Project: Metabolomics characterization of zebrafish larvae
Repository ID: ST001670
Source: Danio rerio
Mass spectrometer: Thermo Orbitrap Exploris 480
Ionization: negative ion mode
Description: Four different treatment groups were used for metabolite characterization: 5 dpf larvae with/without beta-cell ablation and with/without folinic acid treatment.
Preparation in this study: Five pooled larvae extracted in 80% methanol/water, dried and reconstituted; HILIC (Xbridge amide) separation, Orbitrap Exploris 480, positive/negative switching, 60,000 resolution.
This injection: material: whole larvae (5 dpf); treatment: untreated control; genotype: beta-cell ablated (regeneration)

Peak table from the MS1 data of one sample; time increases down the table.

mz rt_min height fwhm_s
521.983 7.63 5.1e5 6
111.009 7.63 4.8e5 20
196.895 7.63 3.2e5 5
381.042 7.63 8.3e4 5
535.999 7.63 6.6e4 5
156.028 7.63 6.0e4 4
331.128 7.64 5.4e5 3
102.056 7.64 4.8e5 5
123.061 7.64 4.7e5 6
77.029 7.64 3.3e5 5
442.017 7.64 2.5e5 6
397.115 7.64 1.9e5 5
170.013 7.64 1.0e5 5
303.095 7.64 7.3e4 9
375.154 7.65 3.4e5 4
893.844 7.65 2.6e5 4
181.107 7.65 2.1e5 5
280.088 7.65 1.3e5 5
452.121 7.65 1.1e5 5
452.050 7.65 9.0e4 5
892.840 7.65 7.0e4 5
439.097 7.66 5.3e5 4
894.345 7.66 4.7e5 4
180.095 7.66 3.7e5 5
189.088 7.66 2.8e5 5
294.077 7.66 1.3e5 4
389.168 7.66 1.0e5 5
191.011 7.66 7.1e4 11
402.165 7.67 5.3e5 4
518.143 7.67 3.2e5 5
164.039 7.67 2.9e5 6
365.134 7.67 2.0e5 4
175.072 7.67 1.5e5 5
152.047 7.67 1.4e5 25
341.109 7.67 1.2e5 5
505.118 7.67 9.0e4 5
336.510 7.67 7.9e4 5
517.140 7.67 6.6e4 4
286.081 7.69 2.4e5 6
280.995 7.69 1.1e5 7
